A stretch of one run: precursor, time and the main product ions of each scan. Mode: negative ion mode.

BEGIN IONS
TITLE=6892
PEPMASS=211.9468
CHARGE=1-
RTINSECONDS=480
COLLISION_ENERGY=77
61.9884 999
211.9469 122
END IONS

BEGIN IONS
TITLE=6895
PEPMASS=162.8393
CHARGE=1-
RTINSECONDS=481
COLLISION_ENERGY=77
118.9929 9
162.8400 999
END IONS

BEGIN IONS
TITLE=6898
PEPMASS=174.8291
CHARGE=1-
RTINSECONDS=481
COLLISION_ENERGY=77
81.0287 21
88.4834 21
150.6595 21
174.8279 999
END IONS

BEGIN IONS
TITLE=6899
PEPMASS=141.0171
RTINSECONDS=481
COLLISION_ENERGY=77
59.0139 999
END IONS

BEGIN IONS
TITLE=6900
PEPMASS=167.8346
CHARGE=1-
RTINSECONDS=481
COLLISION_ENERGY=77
50.3212 93
65.9970 105
72.3972 105
81.3261 106
132.8682 825
133.3242 104
165.7580 101
167.8348 999
END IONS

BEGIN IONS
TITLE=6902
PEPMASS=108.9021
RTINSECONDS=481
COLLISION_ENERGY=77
41.2805 124
46.5469 125
48.1614 118
108.9022 999
END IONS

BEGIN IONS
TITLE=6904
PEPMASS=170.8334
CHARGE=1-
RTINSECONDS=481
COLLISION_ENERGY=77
54.0838 11
83.0985 10
170.8336 999
END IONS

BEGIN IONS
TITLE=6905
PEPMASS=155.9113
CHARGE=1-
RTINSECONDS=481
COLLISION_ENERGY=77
61.9885 999
155.9113 361
END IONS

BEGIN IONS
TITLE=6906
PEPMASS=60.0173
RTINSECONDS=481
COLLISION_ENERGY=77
60.0173 999
END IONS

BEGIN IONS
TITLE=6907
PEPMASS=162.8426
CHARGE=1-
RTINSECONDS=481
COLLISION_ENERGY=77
47.7502 17
75.9545 17
81.5248 18
162.8397 999
END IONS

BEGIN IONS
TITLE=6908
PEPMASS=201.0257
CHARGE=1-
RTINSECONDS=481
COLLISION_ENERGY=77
59.0139 999
157.0362 59
201.0253 45
END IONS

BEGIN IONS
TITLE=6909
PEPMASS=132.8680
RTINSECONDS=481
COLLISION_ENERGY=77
59.0140 42
132.8681 999
END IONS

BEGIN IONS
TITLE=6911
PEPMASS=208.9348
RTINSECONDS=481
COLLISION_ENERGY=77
46.7468 198
61.9884 999
78.6293 201
107.0098 204
150.4603 185
END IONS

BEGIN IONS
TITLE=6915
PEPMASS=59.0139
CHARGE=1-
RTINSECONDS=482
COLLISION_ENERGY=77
44.6367 999
END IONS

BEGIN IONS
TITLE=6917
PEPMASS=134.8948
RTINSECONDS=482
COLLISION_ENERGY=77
42.9751 664
59.0141 999
116.1578 590
END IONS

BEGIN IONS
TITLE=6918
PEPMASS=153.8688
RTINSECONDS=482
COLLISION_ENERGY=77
47.9996 999
60.0116 73
61.0123 76
66.3582 76
78.3231 80
END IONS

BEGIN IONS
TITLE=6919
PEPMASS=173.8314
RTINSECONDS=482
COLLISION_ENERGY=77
54.5114 730
61.9888 913
73.0887 999
END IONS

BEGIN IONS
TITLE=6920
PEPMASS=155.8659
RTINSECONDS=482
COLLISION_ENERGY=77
57.9759 999
76.7440 609
82.6989 532
END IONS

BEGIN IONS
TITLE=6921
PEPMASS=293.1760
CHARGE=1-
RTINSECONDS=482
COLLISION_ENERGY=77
218.8960 91
220.1464 530
221.1548 999
236.1060 539
END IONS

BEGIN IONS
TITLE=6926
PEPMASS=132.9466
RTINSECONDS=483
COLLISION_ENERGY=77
41.0998 154
59.0140 999
59.4608 136
68.3048 142
END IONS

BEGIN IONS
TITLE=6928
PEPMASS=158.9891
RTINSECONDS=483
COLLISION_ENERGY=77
59.0139 999
61.0182 51
END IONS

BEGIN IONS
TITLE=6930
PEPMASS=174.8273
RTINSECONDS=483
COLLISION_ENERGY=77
48.1934 976
51.4006 999
63.7936 892
END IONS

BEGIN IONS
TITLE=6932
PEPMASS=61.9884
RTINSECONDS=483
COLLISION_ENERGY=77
45.9935 70
61.9885 999
END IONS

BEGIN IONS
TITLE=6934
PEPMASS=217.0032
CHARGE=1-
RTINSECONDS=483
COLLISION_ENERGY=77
59.0139 999
174.9929 327
217.0014 126
END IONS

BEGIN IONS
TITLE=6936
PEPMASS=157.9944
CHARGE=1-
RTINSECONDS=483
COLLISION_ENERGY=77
59.0139 999
60.0173 970
END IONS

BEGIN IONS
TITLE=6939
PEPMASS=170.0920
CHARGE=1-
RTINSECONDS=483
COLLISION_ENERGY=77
72.0094 583
114.8789 136
153.0654 999
170.0930 413
END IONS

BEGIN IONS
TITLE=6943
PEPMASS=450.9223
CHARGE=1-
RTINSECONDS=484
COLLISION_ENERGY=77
59.0139 999
156.9910 283
END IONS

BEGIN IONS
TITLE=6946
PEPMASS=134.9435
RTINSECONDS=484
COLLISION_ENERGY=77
59.0140 999
59.9009 282
92.0262 463
END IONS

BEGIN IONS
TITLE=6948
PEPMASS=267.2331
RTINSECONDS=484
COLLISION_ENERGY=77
80.7912 97
267.2330 999
END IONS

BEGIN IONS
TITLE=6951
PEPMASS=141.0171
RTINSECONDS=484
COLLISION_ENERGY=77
59.0139 999
END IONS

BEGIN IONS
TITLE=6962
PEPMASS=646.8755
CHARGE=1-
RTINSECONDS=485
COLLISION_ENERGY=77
156.9910 999
END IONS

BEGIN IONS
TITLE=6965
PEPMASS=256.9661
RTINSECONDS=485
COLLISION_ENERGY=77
59.0139 999
75.9291 45
169.9862 49
END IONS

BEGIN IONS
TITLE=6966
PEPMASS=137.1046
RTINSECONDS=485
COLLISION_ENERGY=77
47.2738 49
60.8529 53
66.4265 54
93.0352 50
133.6248 54
137.1047 999
END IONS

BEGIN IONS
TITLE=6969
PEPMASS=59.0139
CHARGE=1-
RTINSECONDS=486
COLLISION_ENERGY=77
47.0022 217
59.0139 999
END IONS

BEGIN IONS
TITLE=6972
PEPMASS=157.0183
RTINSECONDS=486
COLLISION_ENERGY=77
59.0139 999
END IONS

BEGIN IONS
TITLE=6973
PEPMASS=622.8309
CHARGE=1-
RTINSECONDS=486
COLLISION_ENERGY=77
105.9153 106
107.0802 98
132.9466 999
156.9916 233
164.9208 94
174.1498 106
210.2127 99
272.1195 108
END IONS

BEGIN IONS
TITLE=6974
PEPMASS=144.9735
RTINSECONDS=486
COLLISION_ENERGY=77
44.9983 999
48.7354 120
52.8729 109
53.0947 104
59.0139 630
83.0503 121
END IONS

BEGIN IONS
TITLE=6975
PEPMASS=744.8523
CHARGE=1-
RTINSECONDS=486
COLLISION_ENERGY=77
156.9909 999
END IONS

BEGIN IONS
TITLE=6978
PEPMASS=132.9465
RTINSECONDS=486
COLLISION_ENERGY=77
52.7655 85
59.0140 999
69.3727 98
102.5774 84
END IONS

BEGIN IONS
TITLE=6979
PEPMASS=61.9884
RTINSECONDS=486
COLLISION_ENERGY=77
45.9935 103
54.9034 7
61.9884 999
END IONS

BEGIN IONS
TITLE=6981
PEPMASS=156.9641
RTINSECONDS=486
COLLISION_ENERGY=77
59.0139 999
END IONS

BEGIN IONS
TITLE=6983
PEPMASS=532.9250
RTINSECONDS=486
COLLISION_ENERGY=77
59.0138 999
141.0173 955
156.9911 188
315.2268 137
381.9202 157
END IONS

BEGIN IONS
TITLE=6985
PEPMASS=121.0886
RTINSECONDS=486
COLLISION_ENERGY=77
53.4627 87
70.9608 76
91.4270 71
99.3961 76
121.0887 999
END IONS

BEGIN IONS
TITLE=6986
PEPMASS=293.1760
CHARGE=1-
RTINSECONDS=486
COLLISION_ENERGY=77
68.9029 123
220.1476 505
221.1547 999
236.1057 433
END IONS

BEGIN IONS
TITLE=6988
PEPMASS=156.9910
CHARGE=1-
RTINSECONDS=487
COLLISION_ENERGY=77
59.0139 999
END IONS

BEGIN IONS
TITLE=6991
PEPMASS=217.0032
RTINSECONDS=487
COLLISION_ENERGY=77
59.0139 999
72.9419 43
174.9927 325
217.0030 69
END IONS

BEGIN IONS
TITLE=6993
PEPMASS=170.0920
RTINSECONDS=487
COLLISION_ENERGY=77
72.0094 537
84.5297 227
153.0655 999
170.0923 350
END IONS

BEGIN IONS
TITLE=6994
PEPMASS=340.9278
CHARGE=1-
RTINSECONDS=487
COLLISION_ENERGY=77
59.0141 999
67.5031 220
77.6405 216
96.2969 237
132.5093 218
END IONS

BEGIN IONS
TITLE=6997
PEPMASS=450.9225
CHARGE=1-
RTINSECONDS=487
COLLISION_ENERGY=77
59.0139 999
156.9911 453
END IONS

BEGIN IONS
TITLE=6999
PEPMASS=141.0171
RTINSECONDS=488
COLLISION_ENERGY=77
59.0139 999
END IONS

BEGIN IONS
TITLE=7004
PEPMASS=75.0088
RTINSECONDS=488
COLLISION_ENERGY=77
75.0089 999
END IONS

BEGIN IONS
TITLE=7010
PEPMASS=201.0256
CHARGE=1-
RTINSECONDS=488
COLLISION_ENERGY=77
59.0139 999
157.0359 46
201.0269 43
END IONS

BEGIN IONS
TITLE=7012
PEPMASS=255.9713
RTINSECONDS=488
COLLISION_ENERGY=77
58.0682 190
59.0140 999
60.0174 645
68.0381 183
113.0136 203
END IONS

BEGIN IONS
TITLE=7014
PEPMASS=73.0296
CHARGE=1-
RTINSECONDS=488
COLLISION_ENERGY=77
73.0296 999
END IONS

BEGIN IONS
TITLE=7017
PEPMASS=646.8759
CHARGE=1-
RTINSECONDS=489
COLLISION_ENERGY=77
156.9911 999
END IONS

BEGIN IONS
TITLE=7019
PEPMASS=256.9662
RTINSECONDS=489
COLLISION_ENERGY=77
59.0140 999
92.2223 47
97.7773 49
216.2293 60
227.2930 56
END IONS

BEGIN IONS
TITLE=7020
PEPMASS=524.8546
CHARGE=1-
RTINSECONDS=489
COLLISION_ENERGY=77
59.0142 534
75.0250 190
97.1261 188
132.9465 999
133.9890 213
END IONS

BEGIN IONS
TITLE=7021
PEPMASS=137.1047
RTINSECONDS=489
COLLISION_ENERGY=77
60.9961 58
71.0860 51
110.1029 50
137.1048 999
END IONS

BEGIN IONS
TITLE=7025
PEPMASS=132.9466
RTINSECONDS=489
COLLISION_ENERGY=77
55.0340 130
59.0140 999
END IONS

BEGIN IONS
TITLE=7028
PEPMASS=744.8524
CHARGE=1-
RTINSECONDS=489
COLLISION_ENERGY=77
136.3136 60
156.9911 999
168.3837 56
527.2071 67
678.4877 67
END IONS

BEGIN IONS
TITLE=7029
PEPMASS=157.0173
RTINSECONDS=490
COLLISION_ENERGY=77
59.0139 999
END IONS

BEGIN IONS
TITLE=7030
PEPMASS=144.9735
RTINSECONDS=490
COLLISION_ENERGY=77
44.9983 999
55.0009 165
59.0140 529
68.4340 165
74.5366 163
76.2159 149
END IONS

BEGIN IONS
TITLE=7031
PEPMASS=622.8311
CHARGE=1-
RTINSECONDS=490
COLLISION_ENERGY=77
96.0560 205
115.1024 197
132.9467 999
156.9910 298
401.6619 195
END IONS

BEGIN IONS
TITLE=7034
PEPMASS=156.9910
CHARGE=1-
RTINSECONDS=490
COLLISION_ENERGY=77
59.0139 999
END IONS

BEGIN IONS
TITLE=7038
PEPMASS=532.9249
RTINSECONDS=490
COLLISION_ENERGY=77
59.0139 999
112.7084 189
114.3971 208
139.0121 187
141.0176 833
156.4102 209
157.6015 245
225.5098 188
END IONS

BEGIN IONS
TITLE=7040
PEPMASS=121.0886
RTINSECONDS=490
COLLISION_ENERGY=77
43.5583 59
72.3544 63
76.4136 52
94.2709 65
121.0888 999
END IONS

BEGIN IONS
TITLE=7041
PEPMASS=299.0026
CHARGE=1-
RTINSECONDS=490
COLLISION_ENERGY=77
59.0140 999
95.0998 380
201.0263 643
END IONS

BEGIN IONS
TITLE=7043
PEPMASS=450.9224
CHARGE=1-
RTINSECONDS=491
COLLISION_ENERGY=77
59.0139 999
156.9911 469
END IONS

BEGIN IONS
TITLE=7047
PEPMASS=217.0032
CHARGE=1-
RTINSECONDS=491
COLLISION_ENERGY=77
59.0139 999
174.9927 313
217.0028 59
END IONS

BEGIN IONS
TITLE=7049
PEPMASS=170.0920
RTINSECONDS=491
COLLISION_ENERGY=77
60.8522 353
72.0096 375
81.2694 323
153.0659 999
170.0922 783
END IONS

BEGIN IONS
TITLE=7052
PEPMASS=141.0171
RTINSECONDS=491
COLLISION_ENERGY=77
59.0140 999
END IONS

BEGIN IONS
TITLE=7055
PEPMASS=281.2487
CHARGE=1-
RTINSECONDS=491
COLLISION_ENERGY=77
217.1568 65
281.2489 999
END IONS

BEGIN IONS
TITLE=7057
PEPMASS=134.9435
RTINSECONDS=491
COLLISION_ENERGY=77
59.0141 958
68.9499 788
92.0261 999
END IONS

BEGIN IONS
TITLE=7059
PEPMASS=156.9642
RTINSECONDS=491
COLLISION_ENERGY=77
59.0139 999
END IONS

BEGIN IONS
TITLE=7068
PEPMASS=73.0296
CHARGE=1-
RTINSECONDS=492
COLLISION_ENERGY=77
73.0295 999
END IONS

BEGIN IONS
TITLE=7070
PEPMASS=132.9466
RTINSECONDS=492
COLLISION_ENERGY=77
59.0139 999
102.0074 210
END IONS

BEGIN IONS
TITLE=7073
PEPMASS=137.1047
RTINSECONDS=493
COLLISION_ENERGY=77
41.2848 55
44.5120 60
58.7833 61
76.7467 58
117.7652 64
137.1048 999
END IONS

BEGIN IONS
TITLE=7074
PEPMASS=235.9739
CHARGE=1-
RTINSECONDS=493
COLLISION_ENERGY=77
59.0139 999
62.0142 104
138.1168 94
181.0793 96
END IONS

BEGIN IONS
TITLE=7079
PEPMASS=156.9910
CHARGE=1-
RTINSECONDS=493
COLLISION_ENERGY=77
59.0139 999
END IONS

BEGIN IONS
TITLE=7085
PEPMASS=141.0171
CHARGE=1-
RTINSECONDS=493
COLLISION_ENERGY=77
59.0138 999
60.0174 900
76.9608 145
119.0179 172
131.0733 167
END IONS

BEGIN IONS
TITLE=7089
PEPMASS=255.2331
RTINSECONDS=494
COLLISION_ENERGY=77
59.0139 495
255.2330 999
END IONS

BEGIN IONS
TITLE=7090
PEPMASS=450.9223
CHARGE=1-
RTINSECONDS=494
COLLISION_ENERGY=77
59.0139 999
87.5792 89
94.1921 105
115.9168 108
156.9910 605
255.4981 87
306.4983 92
END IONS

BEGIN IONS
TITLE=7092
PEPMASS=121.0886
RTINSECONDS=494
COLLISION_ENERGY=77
52.7825 64
61.4835 55
75.4420 64
100.5576 67
104.2348 60
113.5531 53
116.5907 60
121.0886 999
END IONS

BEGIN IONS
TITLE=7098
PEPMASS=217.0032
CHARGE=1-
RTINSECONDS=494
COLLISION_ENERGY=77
59.0139 999
174.9927 297
217.0029 49
END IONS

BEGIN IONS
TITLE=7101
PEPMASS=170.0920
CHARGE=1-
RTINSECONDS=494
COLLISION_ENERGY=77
53.0080 282
67.9749 319
72.0094 587
114.0156 381
153.0654 999
170.0925 694
END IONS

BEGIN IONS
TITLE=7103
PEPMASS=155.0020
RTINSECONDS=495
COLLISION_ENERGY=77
46.3250 999
95.4118 834
95.5910 802
102.7096 904
108.5475 936
137.6687 916
END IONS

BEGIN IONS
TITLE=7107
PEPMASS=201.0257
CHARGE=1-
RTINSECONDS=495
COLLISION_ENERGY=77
59.0139 999
157.0366 49
201.0263 46
END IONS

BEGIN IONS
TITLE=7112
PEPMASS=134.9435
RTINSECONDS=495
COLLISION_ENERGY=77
49.4698 999
54.7916 976
END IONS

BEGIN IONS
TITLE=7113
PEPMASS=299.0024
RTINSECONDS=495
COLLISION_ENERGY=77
51.7046 317
53.6563 276
59.0140 999
67.4544 290
81.3866 374
89.2810 280
117.8427 342
144.2292 308
144.5757 289
201.0253 335
END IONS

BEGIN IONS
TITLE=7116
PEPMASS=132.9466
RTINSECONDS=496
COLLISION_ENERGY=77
59.0140 999
64.8474 540
107.6155 601
130.9322 688
END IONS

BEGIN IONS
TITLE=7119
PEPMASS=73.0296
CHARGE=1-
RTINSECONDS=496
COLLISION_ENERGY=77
50.4754 78
73.0296 999
END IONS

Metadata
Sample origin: Escherichia coli
MS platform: Thermo Orbitrap Exploris 240
Time: 4 h
Strain: clinical isolate
Treatment: untreated growth control
Material: bacterial cell pellet
Study: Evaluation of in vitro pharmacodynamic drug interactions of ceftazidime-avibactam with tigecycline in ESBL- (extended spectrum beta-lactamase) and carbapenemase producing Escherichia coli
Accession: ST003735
